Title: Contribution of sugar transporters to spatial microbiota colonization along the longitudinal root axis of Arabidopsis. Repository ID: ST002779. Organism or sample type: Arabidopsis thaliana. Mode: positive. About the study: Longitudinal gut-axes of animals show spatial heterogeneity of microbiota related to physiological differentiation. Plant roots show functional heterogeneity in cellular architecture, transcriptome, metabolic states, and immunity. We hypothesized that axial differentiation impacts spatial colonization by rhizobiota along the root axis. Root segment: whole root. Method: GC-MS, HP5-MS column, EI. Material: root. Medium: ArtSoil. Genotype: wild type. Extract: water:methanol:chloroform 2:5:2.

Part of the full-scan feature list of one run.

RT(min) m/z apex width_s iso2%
9.87 147.170 3.8e3 2 -
9.87 129.069 3.6e3 2 -
9.87 261.091 2.9e3 1 -
9.87 281.046 2.2e4 1 15
9.87 355.063 1.3e4 1 21
9.87 148.064 1.3e4 2 -
9.87 157.100 7.3e3 2 -
9.87 155.084 2.7e3 2 -
9.88 266.994 1.5e4 1 -
9.88 149.051 1.2e4 2 -
9.88 443.132 8.0e3 2 28
9.88 282.045 6.1e3 2 -
9.88 207.028 3.7e3 3 -
9.88 133.044 3.3e3 1 -
10.02 103.055 5.8e3 2 -
10.03 219.119 2.8e3 2 -
10.04 117.069 2.8e3 2 -
10.05 235.095 1.0e4 1 -
10.05 236.102 8.2e3 1 -
10.05 136.035 4.2e3 2 -
10.05 166.101 2.8e3 2 -
10.05 184.037 4.2e3 2 8
10.05 293.124 4.0e3 1 -
10.08 373.083 1.7e4 2 19
10.08 299.066 3.0e3 3 -
10.09 131.034 6.7e3 3 -
10.09 61.009 5.0e3 2 -
10.09 70.026 3.2e3 2 -
10.09 116.087 2.2e4 2 -
10.09 117.034 1.2e4 2 -
10.09 245.062 8.6e3 2 12
10.09 100.055 5.0e3 2 -
10.09 144.046 4.3e3 2 -
10.09 117.084 3.6e3 2 -
10.09 159.068 2.9e3 2 -
10.09 202.068 2.7e3 2 -
10.10 234.093 6.6e3 2 -
10.14 210.997 3.9e3 2 -
10.14 228.062 1.1e4 2 -
10.14 110.019 3.7e3 2 -
